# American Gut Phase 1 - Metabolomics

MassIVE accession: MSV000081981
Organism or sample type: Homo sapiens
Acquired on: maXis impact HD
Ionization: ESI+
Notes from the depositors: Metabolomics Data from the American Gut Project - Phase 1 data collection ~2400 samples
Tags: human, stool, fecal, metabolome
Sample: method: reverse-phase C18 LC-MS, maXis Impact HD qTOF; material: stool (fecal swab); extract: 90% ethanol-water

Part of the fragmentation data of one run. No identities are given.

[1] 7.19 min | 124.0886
84.0538	6
124.0873	100

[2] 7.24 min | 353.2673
77.0087	7
95.0141	9
117.0726	15
127.0917	10
131.0868	11
135.0824	8
141.1104	7
145.1043	7
147.0850	9
295.2859	11
313.2921	34
314.2911	10
330.9043	6
331.3011	100
332.2969	17
338.3714	7
340.9434	8
349.3138	14

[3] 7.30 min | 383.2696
89.0192	88
95.0296	85
111.0359	85
128.9522	97
143.0171	70
241.1179	52
289.1992	67
323.2545	100
336.2773	52
351.2567	61
366.2907	97
381.2012	64
381.3361	61

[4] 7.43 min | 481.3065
89.0588	38
123.0779	10
133.0836	25
141.1672	14
142.1689	11
144.0725	12
155.1006	23
177.1143	13
203.8688	9
239.2178	11
283.2613	77
284.2648	16
362.7050	11
384.6968	14
402.8792	11
478.8260	10
479.3734	15
481.3027	100

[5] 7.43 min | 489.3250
80.0493	7
89.0570	10
128.1072	7
164.1033	8
210.9893	7
232.1327	6
239.1751	7
276.1589	7
283.2703	7
299.2695	7
399.2791	7
434.2951	6
438.2502	5
455.3060	6
463.3857	5
479.1168	10
487.4075	5
489.3233	100

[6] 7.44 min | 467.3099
89.0598	8
90.0611	6
98.0118	8
117.0923	8
133.0829	11
159.0420	6
177.0893	9
177.1096	14
178.1049	6
191.0027	6
232.1353	10
278.0420	8
283.2613	14
351.1912	8
351.2293	11
386.9525	6
421.3549	15
467.3079	100

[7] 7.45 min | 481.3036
89.0579	7
133.0838	51
154.0999	9
166.0915	22
196.1277	6
222.2252	6
283.2605	42
292.1693	6
299.2981	7
332.1031	10
373.7178	9
393.2718	7
418.3078	9
432.3327	8
470.3136	8
476.8518	8
479.3327	7
481.3039	100

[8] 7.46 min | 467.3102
89.0576	27
109.0971	4
124.0780	4
133.0858	14
161.1371	4
177.1142	6
210.1158	5
221.1419	8
239.1507	7
240.1529	4
254.1448	7
283.2595	10
306.2185	7
312.3130	5
351.2112	14
419.9622	5
456.3130	8
467.3097	100

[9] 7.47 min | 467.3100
85.1028	18
89.0606	9
124.0778	10
149.1316	8
166.0853	11
205.0439	9
205.1020	10
219.2155	11
261.1662	11
323.1857	8
351.1991	9
351.7028	9
422.4045	8
422.6768	7
437.2263	8
464.2623	7
465.2884	11
467.3084	100

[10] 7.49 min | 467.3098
89.0577	9
97.0989	9
98.9812	9
117.0900	10
131.0887	12
132.0703	7
146.1018	12
157.1221	10
177.1111	17
205.0923	8
206.1116	7
291.2205	8
351.2081	18
358.0635	8
401.2796	9
428.3770	8
464.8323	8
467.3132	100

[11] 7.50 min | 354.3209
77.0029	12
95.0141	11
99.0651	6
117.0690	8
123.1141	6
127.0940	6
149.0988	6
187.1440	7
225.2158	6
243.2143	9
295.2844	8
313.2840	18
314.2914	7
331.3025	100
332.3135	20
333.2934	17
349.3103	6
354.3184	39

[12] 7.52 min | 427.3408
79.0553	25
128.1112	21
135.0809	16
149.1293	21
154.9968	20
158.9842	18
165.0944	39
166.0965	15
177.0984	24
181.1193	20
191.1059	19
283.2722	16
328.3340	25
371.1649	14
413.3438	20
423.1070	15
425.1604	21
425.2936	100

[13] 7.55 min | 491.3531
89.0566	8
103.0379	7
121.0847	8
151.1076	6
207.1293	5
212.2512	5
253.1363	4
255.2298	5
283.0569	5
283.2635	100
284.2625	28
309.2784	6
318.1893	7
393.2098	5
407.3785	6
419.2485	5
475.2870	6
488.3187	6

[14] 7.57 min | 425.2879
97.1023	6
105.0381	5
119.0856	7
136.0743	6
149.0559	5
149.1366	6
176.1595	6
177.0911	6
257.9135	7
263.2730	5
269.1940	4
285.2621	6
334.2297	5
377.2002	6
406.3289	4
407.2986	7
423.1920	7
425.2901	100

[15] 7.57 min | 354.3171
77.0045	15
80.0262	6
95.0166	10
98.9823	8
101.0415	6
107.0504	6
117.0713	6
123.0719	6
131.0878	10
147.0816	14
161.1034	8
175.1517	6
313.2966	20
314.2916	9
331.3012	100
332.3033	31
349.3096	8
354.3179	41

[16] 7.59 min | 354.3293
75.0253	18
77.0035	25
90.0527	8
95.0172	11
99.0626	15
127.0940	8
131.0882	29
139.0769	8
167.0986	9
190.1634	10
219.9917	8
251.2737	11
295.2823	12
310.3047	8
313.2944	28
329.2920	11
331.3020	100
332.3008	10

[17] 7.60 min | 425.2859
81.0318	11
123.1143	7
161.1359	10
165.0042	12
165.1626	9
175.1289	7
201.0649	5
350.1250	7
386.2703	7
405.3749	7
423.3966	7
425.2916	100

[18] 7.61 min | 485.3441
87.0414	4
180.8667	4
313.2737	3
357.0607	4
427.3441	10
465.3076	4
482.2475	5
483.3256	5
485.3435	100

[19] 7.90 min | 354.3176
75.0275	7
77.0054	19
79.0214	9
111.0638	11
119.0913	7
127.0924	8
131.0866	16
145.1042	15
280.8539	6
295.2812	11
313.2896	52
323.1225	7
331.2999	100
332.3076	25
333.3010	6
349.3210	16
350.3172	13
354.3164	60

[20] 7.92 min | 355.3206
75.0240	7
77.0039	11
95.0147	10
111.0418	6
117.0737	10
131.0883	13
147.0804	6
149.0898	4
149.1403	4
253.2825	8
310.3173	5
313.2925	19
331.3028	100
332.3082	13
333.3074	4
338.3498	9
349.3118	13
350.3130	6

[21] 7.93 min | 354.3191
75.0286	7
95.0172	5
107.0536	9
111.0627	5
127.0991	7
131.0891	5
159.1145	7
165.0965	5
177.1272	7
280.2430	5
295.2806	6
303.2725	5
313.2916	25
326.8485	5
331.2997	100
332.3100	27
337.1727	6
354.3163	18

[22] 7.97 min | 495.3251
89.0562	11
90.0626	4
95.0828	3
103.0746	4
133.0868	22
144.0790	7
158.0821	5
167.1800	4
177.1155	5
255.7220	6
298.2857	7
311.2950	36
312.2930	12
327.2048	4
467.8264	4
475.4063	4
485.3002	4
495.3231	100

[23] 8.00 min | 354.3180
77.0039	20
85.0452	10
85.0950	14
89.0448	12
99.0623	14
107.0514	25
109.0678	10
129.0714	9
131.0908	17
147.0849	18
149.0973	10
313.2883	24
314.2895	25
331.3020	100
332.2849	10
332.3085	17
333.2999	17
354.3171	37

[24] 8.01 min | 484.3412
109.0908	32
115.1088	47
133.0826	36
134.0680	40
141.1603	52
169.1931	34
174.1599	30
176.1364	38
209.0651	27
217.1212	58
233.1646	43
267.2498	32
267.2776	70
270.2206	48
311.2851	40
312.3038	100
421.1899	29
481.3478	60

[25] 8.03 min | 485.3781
81.0711	7
87.0414	6
204.0198	7
309.2281	8
311.2946	15
312.3087	11
313.2754	12
333.1831	7
400.6923	5
479.9313	6
482.3664	5
483.3341	55
485.3801	100

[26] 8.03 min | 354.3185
75.0231	8
77.0045	12
85.0453	5
85.0990	5
93.0379	5
95.0146	5
99.0636	5
107.0689	7
117.0753	10
131.0855	14
135.0838	13
161.1333	5
296.2752	5
313.2935	31
331.3023	100
332.3047	27
349.3091	7
354.3187	56

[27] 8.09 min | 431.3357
120.0792	10
148.0675	3
161.0758	2
161.1362	4
165.0906	3
166.0876	11
179.0026	3
190.9020	7
196.9753	5
198.9854	4
210.9975	3
213.0074	6
224.1525	4
229.0063	3
311.2943	100
312.2968	34
429.2492	3
429.2868	6

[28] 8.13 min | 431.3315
89.0550	7
98.9837	7
119.0789	14
164.9849	8
167.0871	7
179.0114	7
180.1168	6
205.1233	6
213.0068	10
229.0029	7
231.0071	6
283.2780	9
311.2942	100
313.3108	13
348.7889	8
381.2642	6
389.3081	8
429.2808	9

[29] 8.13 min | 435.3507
98.9834	100
116.9949	9
169.0894	7
186.9762	9
192.1365	9
197.0138	12
213.0087	14
215.0064	8
228.9928	9
242.2834	7
247.0103	8
283.2675	10
295.1726	11
296.8812	7
321.0262	10
323.1641	8
433.3037	21
433.3932	6

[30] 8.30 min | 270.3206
83.0862	94
91.0532	67
93.9516	61
135.1702	100
159.0821	94
211.1285	79

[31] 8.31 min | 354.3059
77.0047	11
99.0615	20
113.0747	12
117.0720	18
131.0871	44
147.0825	10
163.1493	9
184.1988	9
268.2380	8
276.2438	9
293.2613	8
313.2926	25
314.2899	23
331.3033	100
332.3132	17
333.3063	8
349.3066	29
352.3569	9

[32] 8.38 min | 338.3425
85.0577	5
97.0977	6
99.0816	8
113.1339	10
128.1067	7
137.1313	4
185.1692	5
186.1899	5
205.1938	5
225.0882	4
248.1714	6
254.2518	10
277.1378	5
296.2957	5
321.3122	14
322.3170	7
336.3232	6
338.3441	100

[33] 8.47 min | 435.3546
85.1048	7
98.9840	100
100.9875	6
113.1272	6
116.9983	7
165.9881	12
180.9729	6
181.0009	8
194.9874	11
197.0092	5
198.9858	14
215.0038	7
247.0054	9
265.0690	6
267.0891	9
275.1943	7
317.3163	7
433.3009	25

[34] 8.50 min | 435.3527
98.9833	100
99.0407	5
116.9938	4
150.1267	3
180.9799	5
194.9964	7
195.9984	3
196.9780	8
197.0119	5
199.0159	2
212.9386	4
213.0447	3
214.9830	4
228.9791	4
231.0160	4
267.0845	3
267.1701	7
433.2991	37

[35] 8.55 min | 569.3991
81.0722	10
115.1166	13
117.0887	15
173.1533	18
173.1790	11
185.1337	17
204.1783	11
214.1577	16
217.1837	12
232.9156	10
259.9604	14
289.2266	14
309.2353	11
311.3101	10
522.1737	9
543.4030	11
567.4963	10
569.3951	100

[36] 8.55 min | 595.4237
87.0421	21
99.0774	14
117.0903	27
157.1213	34
175.1354	10
195.1440	10
210.1144	11
218.9045	10
247.0129	10
253.2036	13
285.1033	11
309.3239	14
310.3091	100
311.3181	33
327.3364	15
337.3333	13
593.4684	12
593.5992	76

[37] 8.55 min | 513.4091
85.0995	6
117.0929	16
127.1137	6
142.0241	13
175.1315	9
263.2503	6
283.2593	7
311.2975	7
381.2551	6
391.3601	6
471.7994	6
473.2098	8
504.9449	7
510.5323	7
511.0344	6
511.3600	49
511.4835	6
513.4130	100

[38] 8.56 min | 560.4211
115.1116	45
117.0902	61
124.0846	10
173.1515	33
175.1335	39
177.1106	9
195.1120	8
195.1502	9
222.1569	9
223.2077	10
233.1713	18
247.9424	12
291.2230	22
309.2322	9
331.2819	9
526.4521	9
557.4340	100
558.4436	80

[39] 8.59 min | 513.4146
87.0422	5
117.0920	7
135.1017	6
173.1191	6
175.1353	12
183.1371	7
186.1271	6
285.1713	5
378.2866	5
447.0874	7
450.9630	5
465.3804	5
466.2368	6
469.2924	5
511.3201	6
511.3586	18
511.4118	8
513.4136	100

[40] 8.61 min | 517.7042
81.0318	12
100.0876	9
117.0894	13
161.1181	9
166.9946	10
175.1290	12
190.9122	11
215.1487	10
233.1810	9
240.2751	10
273.1603	9
302.2162	9
312.2764	10
401.6814	9
443.1828	9
514.4219	22
515.3549	100
515.4177	32

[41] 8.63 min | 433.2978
86.1053	5
98.9838	100
113.1326	5
165.9887	7
166.9910	6
180.9824	13
197.0108	8
210.9857	6
213.0060	9
214.0080	6
229.0058	5
233.9989	5
248.0154	6
267.1011	4
267.1700	9
281.1040	8
283.2600	5
433.2950	39

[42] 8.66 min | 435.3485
93.9929	5
98.9836	100
117.0015	6
163.1463	5
164.9857	9
179.0058	9
194.9966	11
196.9750	5
197.0115	11
213.0067	17
229.0028	14
231.9934	6
267.0425	6
275.0405	5
291.1410	5
432.9680	6
433.2984	27
433.3586	5

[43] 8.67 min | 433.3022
98.9840	100
111.1135	5
119.0865	7
179.0029	11
179.9998	9
180.9754	9
182.9868	8
194.9968	8
197.0146	11
198.0088	14
213.0049	9
214.9828	12
228.9981	5
229.0822	6
230.0006	7
267.1722	9
316.2443	5
433.2980	37

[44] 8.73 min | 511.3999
87.0462	4
123.0823	7
133.0880	6
184.0753	3
253.2211	5
256.2630	5
264.1225	8
283.2607	5
362.1935	3
493.3635	6
508.4742	4
508.5803	5
509.2399	3
509.5363	4
511.4000	100

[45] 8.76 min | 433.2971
98.9838	100
116.9924	8
119.0832	7
145.1008	6
147.0506	5
162.1067	7
164.9861	6
179.0176	6
180.9785	17
190.9013	6
194.9991	9
197.0072	13
212.9859	9
214.0060	8
216.9839	6
247.0106	9
372.8031	5
433.2959	38

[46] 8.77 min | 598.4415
81.0294	35
87.0432	100
99.0795	22
115.1126	90
133.0848	22
140.9573	15
157.1250	15
173.1550	75
185.1209	18
199.9749	19
214.1601	58
231.1954	15
233.1755	31
261.2229	26
289.2349	21
330.3589	20
445.3191	15
596.4028	28

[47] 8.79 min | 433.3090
98.9832	100
116.9950	22
164.9837	15
183.0012	13
183.9775	11
194.9898	10
197.0109	14
210.9907	14
213.0112	9
214.9874	13
229.0034	23
233.0034	12
267.0896	13
281.1041	11
311.3024	11
431.2471	13
431.2720	10
431.3377	11

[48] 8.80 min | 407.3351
98.9836	100
116.9891	8
125.0936	8
147.0631	7
159.1145	11
175.0566	10
184.0632	7
189.1617	7
239.1440	11
255.2441	11
351.2911	6
404.2484	7
405.1554	8
405.1897	14
405.3091	5
407.3319	11

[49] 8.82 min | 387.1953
76.9582	6
112.1227	7
147.1176	6
159.1151	8
180.8730	11
184.0573	10
240.9977	9
254.2113	7
263.2699	8
283.0339	7
283.2609	8
322.3159	8
333.8088	7
339.3440	14
341.1888	9
370.0645	10
385.2509	25
387.1961	100

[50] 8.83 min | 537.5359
87.0413	14
115.0731	16
117.0890	29
137.1054	18
146.1101	14
175.1317	18
195.1507	11
201.8152	12
233.1727	13
282.2784	100
283.2794	19
299.3116	15
332.2075	11
339.0297	10
371.0974	17
391.2353	12
519.1494	11
537.5394	73

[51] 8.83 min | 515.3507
87.0422	6
176.9615	9
190.9017	6
203.1036	8
219.0314	14
234.0337	6
242.2877	8
283.2620	8
291.8234	6
301.2935	8
399.2804	6
457.3008	14
475.2881	7
487.3184	8
512.2637	7
512.5013	11
513.4984	11
515.3574	100

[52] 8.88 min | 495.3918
80.9733	6
98.9832	100
117.0008	10
117.0672	8
152.9987	9
207.1765	6
221.1431	6
267.1713	66
268.1750	6
270.3245	11
377.3356	6
435.2987	8
435.3607	32
436.3980	8
457.3391	17
492.5543	6
493.2154	6
493.5734	6

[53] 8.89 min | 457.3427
149.0968	6
228.2325	7
239.1069	6
336.1800	11
363.3144	9
368.2178	9
378.1799	5
438.3437	5
441.2354	7
441.3430	6
454.3529	8
455.3177	10
455.3831	7
457.3371	100

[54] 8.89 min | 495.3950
83.0886	5
92.0425	4
98.9828	100
111.1106	4
113.1344	4
157.1254	5
162.9059	5
215.1636	4
229.1960	7
267.1718	23
283.1451	5
435.3606	20
436.3606	4
446.2136	5
454.3675	4
457.3466	16
479.4006	4
493.2272	6

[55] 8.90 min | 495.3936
87.0435	6
98.9833	100
104.0811	4
116.9950	6
157.1231	3
267.1737	18
268.1784	7
272.9594	3
289.1626	4
327.1240	4
397.3561	3
432.0966	3
435.2563	3
435.3584	34
436.3558	4
453.3778	3
457.3400	13
493.2137	4

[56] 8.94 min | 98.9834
80.9738	4
98.9833	100

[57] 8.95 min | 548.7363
99.0803	14
108.0832	12
117.0890	96
118.0939	24
125.0869	10
146.1111	22
166.1245	10
175.1326	100
215.1608	9
233.1714	41
285.0927	9
292.2190	10
292.3082	13
295.2697	9
350.2607	12
407.3093	14
435.3618	18
546.3802	10

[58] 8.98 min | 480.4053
86.1018	5
87.0427	7
98.9839	100
116.9949	14
202.0349	4
227.1126	4
227.2009	4
237.1831	4
267.1742	4
268.1659	5
282.2764	4
290.0169	4
309.1122	10
310.7852	4
384.1878	5
435.3651	5
436.3627	11
480.4121	7

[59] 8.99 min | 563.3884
81.0304	14
99.0800	10
117.0890	12
124.0891	15
165.1582	8
215.1437	14
223.1648	12
273.1898	18
282.2786	44
299.3103	15
310.3097	43
311.3124	9
327.3421	17
548.3579	8
560.3734	22
560.4775	9
561.3224	100
561.4054	12

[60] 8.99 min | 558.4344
81.0273	10
87.0441	23
117.0899	54
124.0870	100
125.0911	13
175.1355	38
186.1220	21
215.1439	26
233.1732	15
235.1765	9
251.1981	17
259.8554	10
350.3514	9
355.0749	13
360.2489	9
369.2578	13
521.2911	10
525.1831	9

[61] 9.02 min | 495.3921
98.9842	100
99.1184	4
100.9854	4
115.8533	3
116.9945	8
162.0558	3
202.0548	4
267.1709	24
268.1721	4
283.1865	5
285.1695	3
416.8071	3
435.3577	28
436.3685	6
458.3573	3
475.2091	4
475.4042	3
476.1048	3

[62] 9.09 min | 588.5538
88.0464	25
117.0891	39
149.1305	20
171.0817	14
218.1468	12
229.9266	13
233.1833	12
247.8283	15
248.9173	24
304.2165	13
310.3140	18
312.0162	12
393.9690	13
455.9926	27
558.0147	40
559.0224	15
586.0434	75
588.5551	100

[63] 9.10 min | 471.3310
89.0620	10
98.9817	8
135.1059	5
186.1545	6
296.1637	7
326.2056	9
344.6725	9
382.7192	7
409.4266	10
430.3171	6
435.3687	11
450.4808	5
468.4363	5
471.3330	100

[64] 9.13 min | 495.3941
85.1039	3
98.9834	100
116.9952	14
133.0826	6
133.0997	3
208.0729	3
267.0407	3
267.1704	22
270.3254	3
383.3358	3
416.3195	4
435.3576	30
436.3675	5
457.3430	13
476.4117	3
492.5424	3
493.2205	4
493.3115	3

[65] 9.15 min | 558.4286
81.0306	8
115.0764	14
124.0872	100
175.1323	8
185.0393	9
203.1236	19
220.8956	7
227.0380	7
230.1354	6
397.3284	7
414.3579	7
469.3132	9
503.3287	8
515.3256	7
541.4508	7
553.4685	7
555.9814	7
556.4265	7

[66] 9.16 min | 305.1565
95.0825	8
99.0407	7
125.0196	5
125.0927	7
149.1301	5
152.0697	6
202.1129	11
249.2264	5
257.0967	8
303.1079	7
305.1592	100

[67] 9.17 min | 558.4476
87.0420	26
117.0899	19
119.0863	10
124.0857	100
125.0886	29
157.0438	10
176.8732	12
191.1255	10
279.2336	15
313.2314	10
355.1979	11
357.2821	28
495.2968	12
515.3358	21
539.2563	12
555.4233	28
556.3668	15
556.4116	21

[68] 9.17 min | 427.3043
163.1112	36
165.0512	31
165.0934	45
174.1008	49
177.0899	100
263.2401	31
319.2367	55
325.0640	24
337.3290	57
425.3600	25

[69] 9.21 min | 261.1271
260.1793	5
260.5216	8
261.1342	100

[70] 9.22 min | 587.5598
98.9852	19
117.0895	17
173.1336	13
175.1271	12
186.1212	13
186.9966	16
233.1974	21
244.1635	14
251.2513	15
329.2460	17
356.9498	13
455.9808	19
557.9815	16
558.0234	33
559.0260	15
584.3935	36
584.4626	23
586.0513	100

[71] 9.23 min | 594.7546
85.0999	10
87.0426	31
99.0785	10
117.0935	14
175.1279	18
177.1165	9
203.1245	10
233.1779	24
242.2004	9
299.0612	10
301.1968	10
308.2976	10
309.3267	10
310.3124	100
311.3109	12
355.9976	13
535.2639	8
592.9081	10

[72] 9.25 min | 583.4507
81.0266	19
87.0312	22
137.1234	23
159.1096	20
175.1339	19
267.9424	20
269.0807	21
274.1601	20
281.2963	22
282.2722	26
288.8767	20
310.3319	27
447.2932	22
475.9993	26
558.0168	87
565.4836	23
580.2673	24
583.4510	100

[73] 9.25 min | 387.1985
98.9823	8
178.1287	6
202.8696	7
259.2442	14
283.1522	7
315.2573	12
338.3342	7
339.2762	12
339.3440	11
341.1926	24
343.2113	9
385.2525	17
385.3065	5
387.1998	100

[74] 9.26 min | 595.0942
117.0904	49
157.1228	12
162.1294	17
175.1325	46
182.9791	12
186.1253	33
204.1535	13
215.1477	16
247.9089	12
274.1896	14
310.3103	100
311.3091	18
327.3495	22
328.3405	15
433.2953	15
463.5421	13
593.3356	16
593.5936	39
